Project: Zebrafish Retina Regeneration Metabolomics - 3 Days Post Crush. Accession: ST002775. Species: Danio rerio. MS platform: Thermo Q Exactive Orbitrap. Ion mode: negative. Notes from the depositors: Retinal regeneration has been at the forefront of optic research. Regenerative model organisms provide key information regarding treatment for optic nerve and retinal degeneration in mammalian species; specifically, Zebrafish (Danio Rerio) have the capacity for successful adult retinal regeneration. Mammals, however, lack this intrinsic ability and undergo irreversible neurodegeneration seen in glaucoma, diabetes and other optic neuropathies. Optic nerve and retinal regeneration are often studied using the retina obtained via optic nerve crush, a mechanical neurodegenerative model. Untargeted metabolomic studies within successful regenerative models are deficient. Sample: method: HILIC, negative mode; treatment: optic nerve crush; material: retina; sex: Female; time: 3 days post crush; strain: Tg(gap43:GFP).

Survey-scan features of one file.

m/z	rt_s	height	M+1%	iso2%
431.928	326	1.7e5	-	-
333.951	326	1.7e5	-	-
238.994	327	2.3e6	-	-
127.000	327	2.0e6	-	-
181.071	327	1.4e6	-	-
176.092	327	7.5e5	-	-
343.075	327	4.4e5	-	-
240.992	327	1.9e5	-	-
366.982	327	1.9e5	-	-
202.939	327	1.8e5	-	-
274.105	328	1.5e6	-	-
299.099	328	1.1e6	-	-
271.104	328	9.4e5	-	-
101.023	328	9.3e5	-	-
209.066	328	7.5e5	-	-
124.010	329	1.5e6	-	-
191.019	329	1.3e6	-	-
281.052	329	8.0e5	-	-
537.008	329	5.9e5	-	-
173.009	329	5.7e5	-	-
178.037	329	3.8e5	-	-
263.041	329	3.6e5	-	-
156.944	329	2.5e5	-	-
662.024	329	2.4e5	-	-
411.994	329	1.9e5	-	-
148.990	329	1.8e5	-	-
221.012	329	1.8e5	-	-
179.955	329	1.3e5	-	-
223.980	329	1.2e5	-	-
145.050	330	1.1e6	-	-
194.032	330	1.0e6	-	-
124.002	330	9.5e5	-	-
187.097	330	5.9e5	-	-
159.939	330	4.8e5	-	-
203.020	330	3.1e5	-	-
177.957	330	2.4e5	-	-
115.920	330	2.3e5	-	-
145.013	330	1.7e5	-	-
789.518	330	1.4e5	-	-
152.995	330	1.3e5	-	-
160.935	330	1.1e5	-	-
319.047	331	2.0e6	-	-
624.067	331	1.7e6	12	25
334.082	331	1.4e6	-	-
749.083	331	1.2e6	-	-
171.066	331	1.2e6	-	-
874.098	331	1.2e6	29	40
374.037	331	1.1e6	-	-
309.088	331	1.1e6	-	-
250.022	331	9.9e5	-	-
278.982	331	9.2e5	-	-
194.906	331	8.3e5	-	-
205.922	331	5.9e5	-	-
306.087	331	5.8e5	-	-
196.028	331	4.7e5	-	-
250.019	331	4.6e5	-	-
316.035	331	4.5e5	-	-
117.928	331	4.2e5	-	-
185.012	331	3.9e5	-	-
101.060	331	3.9e5	-	-
999.112	331	3.9e5	-	-
303.052	331	3.5e5	-	-
165.019	331	3.3e5	-	-
224.933	331	3.3e5	-	-
217.083	331	3.2e5	-	-
751.078	331	3.1e5	-	-
106.980	331	3.0e5	-	-
205.035	331	2.5e5	-	-
283.999	331	2.4e5	-	-
253.014	331	2.4e5	-	-
182.032	331	2.0e5	-	-
81.952	331	1.8e5	-	-
283.008	331	1.7e5	-	-
127.039	331	1.5e5	-	-
298.024	331	1.4e5	-	-
111.946	331	1.3e5	-	-
91.879	331	1.1e5	-	-
115.003	331	1.1e5	-	-
322.115	332	1.9e6	11	-
191.019	332	1.8e6	6	-
119.975	332	1.7e6	-	-
129.018	332	1.3e6	-	-
134.894	332	1.3e6	-	-
133.013	332	1.2e6	-	-
221.053	332	1.1e6	-	-
287.995	332	6.1e5	-	-
248.072	332	5.5e5	-	-
152.002	332	4.0e5	-	-
215.033	332	4.0e5	-	-
173.081	332	3.9e5	-	-
143.034	332	3.9e5	-	-
223.050	332	3.7e5	-	-
147.029	332	2.0e5	-	-
221.938	332	1.7e5	-	-
159.102	332	1.4e5	-	-
100.029	332	1.1e5	-	-
195.906	332	1.1e5	-	-
175.024	332	1.1e5	-	-
308.099	334	1.7e6	-	-
87.044	334	1.6e6	-	-
113.023	334	1.4e6	-	-
297.973	334	5.6e5	-	-
117.018	334	5.1e5	-	-
136.051	334	4.4e5	-	-
84.008	334	1.7e5	-	-
171.019	334	1.4e5	-	-
85.028	334	1.1e5	-	-
236.021	335	2.2e6	-	-
123.047	335	2.1e6	-	-
167.065	335	2.0e6	-	-
118.040	335	1.8e6	-	-
288.014	335	1.5e6	-	-
105.037	335	1.3e6	-	-
149.054	335	1.1e6	-	-
239.077	335	9.7e5	-	-
184.072	335	9.4e5	-	-
74.023	335	6.0e5	-	-
161.045	335	5.2e5	-	-
231.082	335	3.5e5	-	-
149.045	335	2.6e5	-	-
187.080	335	2.2e5	-	-
97.040	335	1.7e5	-	-
90.018	335	1.5e5	-	-
198.075	336	2.1e6	-	-
210.038	336	2.0e6	-	-
320.998	336	1.1e6	-	-
403.001	336	6.9e5	-	-
238.994	336	3.2e5	-	-
253.031	337	1.4e6	-	-
335.034	337	1.1e6	-	-
244.114	337	6.1e5	-	-
218.110	337	5.3e5	-	-
70.338	337	5.1e5	-	-
485.004	337	4.2e5	-	-
567.007	337	4.0e5	-	-
280.078	337	3.9e5	-	-
418.041	337	1.4e5	-	-
82.002	338	1.6e6	-	-
112.985	338	1.1e6	-	-
838.046	338	6.7e5	-	-
116.971	338	5.3e5	-	-
118.969	338	2.8e5	-	-
183.063	338	2.5e5	-	-
87.726	338	2.1e5	-	-
125.992	338	1.5e5	-	-
961.050	339	2.2e6	25	-
701.025	339	1.9e6	19	-
920.049	339	6.7e5	-	-
783.028	339	6.2e5	-	-
358.996	339	5.8e5	-	-
79.450	339	5.4e5	-	-
276.992	339	5.0e5	-	-
76.256	339	4.7e5	-	-
140.008	339	4.6e5	-	-
97.026	339	4.1e5	-	-
362.082	339	3.8e5	-	-
865.031	339	3.5e5	-	-
140.081	339	3.2e5	-	-
96.757	339	3.0e5	-	-
756.042	339	2.9e5	-	-
141.960	339	2.5e5	-	-
88.562	339	2.2e5	-	-
209.999	339	2.1e5	-	-
87.727	339	2.0e5	-	-
70.450	339	1.8e5	-	-
101.060	340	7.3e5	-	-
155.032	340	5.5e5	-	-
444.085	340	3.7e5	-	-
581.044	340	3.4e5	-	-
113.992	340	3.0e5	-	-
194.988	340	2.8e5	-	-
440.999	340	2.8e5	-	-
87.724	340	2.2e5	-	-
87.724	340	2.1e5	-	-
789.501	340	1.8e5	-	-
87.720	340	1.6e5	-	-
897.507	340	1.5e5	-	-
197.043	340	1.4e5	-	-
230.047	340	1.2e5	-	-
167.020	341	2.1e6	-	-
196.059	341	1.1e6	-	-
99.005	341	4.6e5	-	-
649.011	341	2.6e5	-	-
87.722	341	2.2e5	-	-
114.055	342	1.9e6	-	-
499.041	342	5.5e5	-	-
481.984	342	2.2e5	-	-
399.981	342	2.1e5	-	-
87.723	342	2.0e5	-	-
121.029	343	1.5e6	-	-
417.038	343	8.7e5	-	-
217.003	343	6.2e5	-	-
313.105	343	5.0e5	-	-
745.051	343	1.2e5	-	-
119.016	344	7.6e5	-	-
179.038	344	6.1e5	-	-
308.087	344	5.3e5	-	-
429.127	344	1.4e5	-	-
143.107	345	1.2e6	-	-
157.011	345	7.6e5	-	-
143.991	345	7.5e5	-	-
227.059	345	2.5e5	-	-
343.115	345	2.4e5	-	-
149.045	345	1.8e5	-	-
117.074	345	1.8e5	-	-
317.977	345	1.5e5	-	-
299.007	345	1.5e5	-	-
148.043	345	1.3e5	-	-
156.990	346	2.3e6	-	-
136.107	346	2.1e6	-	-
226.070	346	2.8e5	-	-
147.946	346	2.3e5	-	-
149.944	346	1.3e5	-	-
126.002	346	1.1e5	-	-
173.056	347	4.5e5	-	-
91.028	347	1.3e5	-	-
275.109	348	2.9e5	-	-
376.067	348	2.6e5	-	-
148.979	348	1.5e5	-	-
73.028	350	1.9e6	2	-
201.997	350	1.5e6	-	-
99.008	350	9.5e5	-	-
101.060	350	9.3e5	-	-
221.004	350	8.4e5	-	-
199.022	350	7.9e5	-	-
229.033	350	6.7e5	-	-
123.901	350	3.3e5	-	-
303.008	350	3.2e5	-	-
139.000	350	2.8e5	-	-
208.073	350	2.5e5	-	-
187.109	350	1.9e5	-	-
156.944	350	1.9e5	-	-
131.070	350	1.3e5	-	-
125.899	350	1.3e5	-	-
102.055	351	7.3e5	-	-
365.136	351	3.1e5	21	-
195.044	351	2.0e5	-	-
194.032	351	1.5e5	-	-
236.021	352	4.0e5	-	-
101.023	352	3.5e5	-	-
154.017	352	3.4e5	-	-
181.048	352	2.3e5	-	-
217.119	352	1.9e5	-	-
121.029	353	1.6e6	-	-
145.050	353	1.2e6	6	-
146.982	353	3.7e5	-	-
187.022	353	2.8e5	-	-
254.961	353	2.3e5	-	-
167.033	353	1.4e5	-	-
314.928	354	1.7e5	-	-
272.045	354	1.3e5	-	-
142.998	356	5.0e5	-	-
239.077	356	3.2e5	-	-
329.110	356	2.8e5	-	-
149.045	356	2.6e5	-	-
275.055	356	2.6e5	-	-
321.057	356	1.7e5	-	-
210.040	356	1.6e5	-	-
166.036	356	1.3e5	-	-
221.053	356	1.1e5	-	-
170.091	356	1.1e5	-	-
102.055	357	1.6e6	4	-
184.059	357	6.1e5	-	-
203.020	357	4.5e5	10	-
263.041	357	3.1e5	-	-
214.070	357	2.8e5	-	-
228.994	357	1.4e5	-	-
173.093	357	1.1e5	-	-
227.054	357	1.1e5	-	-
264.041	358	8.4e5	-	-
310.097	358	3.9e5	-	-
182.032	358	1.6e5	-	-
134.865	358	1.3e5	-	-
117.928	359	1.3e6	7	-
146.965	359	1.2e6	-	-
173.009	359	9.2e5	-	-
236.953	359	5.9e5	-	-
101.023	359	3.5e5	-	-
196.028	359	2.5e5	-	-
208.985	359	2.4e5	-	-
138.019	359	2.1e5	-	-
290.946	359	2.0e5	-	-
192.911	359	1.8e5	-	-
104.024	359	1.6e5	-	-
101.980	359	1.6e5	-	-
273.884	359	1.5e5	-	-
302.074	359	1.4e5	-	-
119.946	359	1.4e5	-	-
322.957	359	1.2e5	-	-
115.920	359	1.2e5	-	-
236.005	359	1.1e5	-	-
108.011	360	1.1e6	-	-
272.884	360	6.9e5	-	-
114.933	360	5.6e5	-	-
340.968	360	5.2e5	16	11
310.903	360	5.2e5	-	-
195.906	360	4.8e5	12	-
226.997	360	4.3e5	9	-
265.070	360	3.9e5	-	-
133.013	360	3.5e5	-	-
220.026	360	3.5e5	15	-
190.015	360	3.4e5	-	-
118.926	360	3.2e5	-	-
235.954	360	3.0e5	-	-
254.016	360	2.5e5	-	-
210.932	360	2.5e5	-	-
134.864	360	2.1e5	-	-
165.019	360	2.1e5	-	-
119.975	360	1.8e5	-	-
281.978	360	1.7e5	-	-
313.932	360	1.3e5	-	-
89.025	360	1.3e5	-	-
350.861	360	1.1e5	-	-
232.925	361	1.6e6	-	-
208.935	361	6.4e5	-	-
207.051	361	4.0e5	-	-
132.867	361	3.1e5	-	-
450.130	361	2.7e5	-	-
292.892	361	2.6e5	-	-
233.924	361	2.3e5	16	-
286.913	361	2.1e5	-	-
292.947	361	1.6e5	-	-
370.870	361	1.3e5	-	-
276.111	361	1.2e5	-	-
311.902	361	1.1e5	-	-
341.110	362	2.1e6	13	-
401.131	362	2.0e6	16	-
431.142	362	1.8e6	17	-
377.086	362	1.3e6	14	32
404.106	362	1.1e6	-	-
426.126	362	6.0e5	18	-
232.979	362	4.3e5	-	-
167.001	362	3.5e5	-	-
263.990	362	3.3e5	-	-
459.046	362	3.1e5	-	-
257.975	362	2.7e5	-	-
350.110	362	2.0e5	-	-
174.954	362	1.6e5	-	-
234.922	362	1.6e5	-	-
248.974	362	1.6e5	-	-
417.126	362	1.3e5	-	-
387.115	362	1.1e5	-	-
147.029	363	2.2e6	-	-
143.107	363	1.3e6	-	-
88.039	363	6.8e5	-	-
281.052	363	6.5e5	11	-
158.118	363	4.7e5	-	-
84.008	363	4.1e5	-	-
148.990	363	2.8e5	-	-
262.130	363	2.5e5	-	-
103.003	363	2.4e5	-	-
307.068	363	2.2e5	-	-
202.108	363	1.8e5	-	-
466.125	363	1.8e5	-	-
187.008	363	1.3e5	-	-
156.998	363	1.2e5	-	-
324.094	363	1.2e5	-	-
538.190	364	1.7e6	-	-
472.179	364	8.5e5	20	-
415.136	364	3.3e5	-	-
242.076	364	3.0e5	-	-
308.087	364	2.6e5	-	-
436.158	364	2.6e5	-	-
278.076	364	2.4e5	-	-
133.013	365	1.4e6	-	-
349.125	365	7.6e5	13	-
101.023	365	3.7e5	-	-
257.984	365	1.1e5	-	-
152.082	366	2.0e6	8	-
392.202	366	1.7e6	12	-
212.065	366	1.7e6	7	-
295.999	366	1.1e6	-	-
131.058	366	1.0e6	-	-
654.342	366	6.2e5	-	-
785.412	366	4.7e5	-	-
178.062	366	3.3e5	-	-
134.072	366	3.2e5	-	-
285.006	366	3.1e5	-	-
81.044	366	2.2e5	-	-
388.101	366	2.0e5	-	-
220.094	366	1.7e5	-	-
89.036	366	1.6e5	-	-
916.481	366	1.6e5	-	-
247.001	366	1.4e5	-	-
137.035	366	1.4e5	-	-
458.213	366	1.4e5	-	-
246.003	366	1.2e5	-	-
228.039	366	1.1e5	-	-
182.057	366	1.1e5	-	-
287.004	366	1.1e5	-	-
112.051	367	1.9e6	6	-
196.077	367	1.3e6	-	-
287.995	367	5.6e5	9	-
523.272	367	3.5e5	-	-
226.050	367	2.1e5	-	-
807.394	367	1.2e5	-	-
288.052	367	1.1e5	-	-
304.028	368	4.9e5	-	-
299.088	368	2.8e5	-	-
290.089	368	2.5e5	-	-
